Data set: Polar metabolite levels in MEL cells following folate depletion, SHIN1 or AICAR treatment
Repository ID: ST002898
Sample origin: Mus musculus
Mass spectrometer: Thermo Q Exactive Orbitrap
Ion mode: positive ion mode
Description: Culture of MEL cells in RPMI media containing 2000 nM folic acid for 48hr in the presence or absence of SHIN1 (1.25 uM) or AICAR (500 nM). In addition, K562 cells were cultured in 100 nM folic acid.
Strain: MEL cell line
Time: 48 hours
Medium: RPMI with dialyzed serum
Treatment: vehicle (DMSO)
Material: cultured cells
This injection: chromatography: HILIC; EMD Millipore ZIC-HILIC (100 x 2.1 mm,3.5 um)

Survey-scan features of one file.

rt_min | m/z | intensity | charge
4.84 | 396.114 | 1.6e6 | -
4.84 | 431.110 | 1.4e6 | 1
4.84 | 464.162 | 1.4e6 | 1
4.84 | 627.178 | 9.7e5 | -
4.84 | 497.033 | 9.4e5 | -
4.84 | 540.159 | 7.3e5 | -
4.84 | 299.088 | 6.2e5 | -
4.84 | 347.109 | 5.9e5 | -
4.84 | 282.983 | 5.3e5 | -
4.84 | 291.119 | 4.9e5 | -
4.84 | 261.072 | 4.4e5 | -
4.84 | 453.092 | 3.5e5 | -
4.84 | 513.007 | 3.5e5 | -
4.84 | 706.539 | 3.3e5 | -
4.84 | 229.155 | 3.2e5 | -
4.84 | 203.091 | 2.9e5 | -
4.84 | 315.082 | 2.8e5 | -
4.84 | 260.088 | 2.7e5 | -
4.84 | 416.040 | 2.5e5 | -
4.84 | 496.037 | 2.5e5 | -
4.87 | 398.151 | 2.0e6 | 1
4.87 | 220.045 | 1.6e6 | -
4.87 | 378.084 | 1.6e6 | -
4.87 | 192.051 | 1.4e6 | -
4.87 | 362.178 | 1.3e6 | 1
4.87 | 176.106 | 1.1e6 | -
4.87 | 365.119 | 7.0e5 | -
4.87 | 176.120 | 6.4e5 | -
4.87 | 400.066 | 4.9e5 | -
4.87 | 320.098 | 4.2e5 | -
4.87 | 430.114 | 3.7e5 | -
4.87 | 188.019 | 3.4e5 | -
4.87 | 438.125 | 3.4e5 | -
4.87 | 129.108 | 3.4e5 | -
4.87 | 562.141 | 3.3e5 | -
4.87 | 472.123 | 3.1e5 | -
4.87 | 220.028 | 3.0e5 | -
4.87 | 625.248 | 3.0e5 | -
4.87 | 618.148 | 2.5e5 | -
4.89 | 140.080 | 1.2e6 | -
4.89 | 174.040 | 7.5e5 | -
4.89 | 357.250 | 2.7e5 | -
4.89 | 242.027 | 2.5e5 | -
4.91 | 192.087 | 2.0e6 | -
4.91 | 165.066 | 1.2e6 | -
4.91 | 379.087 | 1.1e6 | -
4.91 | 496.188 | 1.0e6 | 1
4.91 | 158.090 | 1.0e6 | -
4.91 | 512.184 | 7.7e5 | -
4.91 | 178.118 | 6.9e5 | -
4.91 | 114.073 | 6.5e5 | -
4.91 | 124.085 | 5.9e5 | -
4.91 | 302.098 | 5.3e5 | -
4.91 | 249.061 | 4.8e5 | -
4.91 | 121.084 | 4.2e5 | -
4.91 | 174.107 | 4.1e5 | -
4.91 | 172.116 | 3.2e5 | -
4.91 | 199.116 | 2.8e5 | -
4.91 | 160.598 | 2.6e5 | -
4.91 | 524.184 | 2.5e5 | -
4.94 | 554.194 | 5.0e5 | -
4.94 | 420.202 | 3.4e5 | -
4.94 | 814.633 | 2.5e5 | -
4.94 | 746.571 | 2.4e5 | -
4.96 | 187.108 | 1.6e6 | -
4.96 | 287.124 | 6.8e5 | -
4.96 | 394.098 | 4.8e5 | -
4.96 | 216.087 | 4.7e5 | -
4.96 | 262.056 | 4.4e5 | -
4.96 | 414.246 | 3.8e5 | -
4.96 | 263.124 | 3.5e5 | -
4.96 | 784.585 | 2.9e5 | -
4.99 | 197.092 | 1.9e6 | -
4.99 | 245.113 | 1.7e6 | -
4.99 | 223.069 | 1.4e6 | -
4.99 | 227.139 | 5.2e5 | -
4.99 | 493.189 | 3.6e5 | -
4.99 | 120.102 | 3.5e5 | -
4.99 | 340.124 | 3.4e5 | -
4.99 | 176.124 | 3.0e5 | -
4.99 | 254.066 | 2.7e5 | -
4.99 | 266.104 | 2.4e5 | -
5.01 | 222.061 | 4.2e5 | -
5.03 | 204.051 | 7.7e5 | -
5.03 | 226.180 | 4.4e5 | -
5.03 | 274.054 | 3.9e5 | -
5.03 | 346.161 | 2.5e5 | -
5.04 | 305.098 | 3.7e5 | -
5.06 | 239.139 | 2.1e6 | -
5.06 | 265.103 | 1.8e6 | -
5.06 | 275.088 | 1.7e6 | -
5.06 | 231.061 | 1.7e6 | -
5.06 | 273.108 | 8.8e5 | 1
5.06 | 118.050 | 7.3e5 | -
5.06 | 290.087 | 6.1e5 | -
5.06 | 246.061 | 6.0e5 | -
5.06 | 146.045 | 4.7e5 | -
5.06 | 248.124 | 3.8e5 | -
5.06 | 214.072 | 3.2e5 | -
5.06 | 156.029 | 3.0e5 | -
5.06 | 126.019 | 2.7e5 | -
5.06 | 278.123 | 2.7e5 | -
5.06 | 251.088 | 2.5e5 | -
5.06 | 343.114 | 1.7e6 | 1
5.08 | 241.082 | 1.3e6 | -
5.08 | 272.088 | 6.8e5 | -
5.08 | 216.051 | 3.7e5 | -
5.08 | 214.032 | 3.3e5 | -
5.08 | 288.072 | 3.0e5 | -
5.08 | 259.056 | 2.6e5 | -
5.08 | 177.087 | 2.5e5 | -
5.09 | 340.064 | 2.9e5 | -
5.10 | 270.120 | 1.2e6 | -
5.10 | 269.136 | 7.9e5 | -
5.10 | 266.087 | 4.3e5 | -
5.10 | 240.143 | 3.4e5 | -
5.10 | 319.086 | 2.6e5 | -
5.10 | 367.104 | 2.4e5 | -
5.13 | 238.092 | 1.4e6 | -
5.13 | 234.061 | 1.1e6 | -
5.13 | 240.098 | 4.1e5 | -
5.13 | 214.083 | 3.6e5 | -
5.13 | 200.056 | 3.3e5 | -
5.13 | 140.082 | 3.2e5 | -
5.13 | 468.135 | 3.1e5 | -
5.13 | 252.087 | 2.7e5 | -
5.13 | 292.067 | 2.4e5 | -
5.13 | 318.082 | 1.6e6 | -
5.13 | 264.108 | 6.7e5 | -
5.13 | 368.100 | 6.6e5 | 1
5.13 | 346.075 | 5.1e5 | -
5.13 | 272.076 | 2.7e5 | -
5.13 | 276.090 | 2.5e5 | -
5.15 | 204.087 | 1.4e6 | -
5.15 | 206.066 | 8.5e5 | -
5.15 | 324.093 | 7.0e5 | 1
5.15 | 218.114 | 6.5e5 | -
5.15 | 189.074 | 6.1e5 | -
5.15 | 401.069 | 6.0e5 | -
5.15 | 167.092 | 5.3e5 | -
5.15 | 143.045 | 4.0e5 | -
5.15 | 233.077 | 3.8e5 | -
5.15 | 150.065 | 2.7e5 | -
5.15 | 237.108 | 2.7e5 | -
5.15 | 251.124 | 2.5e5 | -
5.18 | 172.108 | 1.7e6 | -
5.18 | 144.982 | 5.9e5 | -
5.18 | 139.098 | 5.8e5 | -
5.18 | 136.077 | 3.6e5 | -
5.18 | 146.981 | 3.1e5 | -
5.18 | 232.101 | 2.8e5 | -
5.18 | 252.034 | 6.6e5 | -
5.20 | 149.064 | 1.8e6 | -
5.20 | 142.061 | 6.8e5 | -
5.20 | 246.109 | 3.6e5 | -
5.20 | 310.065 | 3.3e5 | -
5.20 | 184.061 | 2.8e5 | -
5.20 | 125.035 | 2.4e5 | -
5.25 | 304.114 | 9.5e5 | -
5.27 | 112.051 | 2.2e6 | -
5.27 | 288.083 | 2.2e6 | -
5.27 | 273.120 | 1.1e6 | -
5.27 | 119.082 | 7.4e5 | -
5.27 | 319.114 | 6.5e5 | 1
5.27 | 228.098 | 5.8e5 | -
5.27 | 85.029 | 3.5e5 | -
5.27 | 203.067 | 3.2e5 | -
5.30 | 202.071 | 2.1e6 | 1
5.30 | 103.039 | 9.2e5 | -
5.30 | 137.046 | 8.8e5 | -
5.30 | 116.034 | 8.2e5 | -
5.30 | 205.082 | 7.3e5 | -
5.30 | 150.040 | 6.6e5 | -
5.30 | 186.040 | 6.0e5 | -
5.30 | 283.122 | 6.0e5 | -
5.30 | 301.121 | 5.6e5 | -
5.30 | 242.066 | 5.4e5 | -
5.30 | 244.129 | 4.3e5 | -
5.30 | 142.050 | 4.1e5 | -
5.30 | 339.345 | 4.0e5 | -
5.30 | 113.035 | 3.6e5 | -
5.30 | 279.059 | 3.4e5 | -
5.30 | 188.092 | 2.7e5 | -
5.32 | 268.103 | 1.1e6 | -
5.32 | 128.107 | 5.5e5 | -
5.32 | 173.081 | 5.3e5 | -
5.32 | 86.060 | 4.7e5 | -
5.32 | 154.045 | 2.6e5 | -
5.34 | 137.071 | 1.7e6 | -
5.34 | 173.084 | 1.7e6 | -
5.34 | 173.099 | 1.4e6 | -
5.34 | 248.096 | 8.8e5 | -
5.34 | 111.051 | 7.4e5 | -
5.34 | 129.060 | 5.4e5 | -
5.34 | 95.060 | 2.7e5 | -
5.39 | 199.089 | 6.3e5 | -
5.39 | 284.105 | 4.3e5 | -
5.39 | 270.045 | 2.9e5 | -
5.39 | 159.113 | 2.6e5 | -
5.42 | 174.090 | 2.0e6 | -
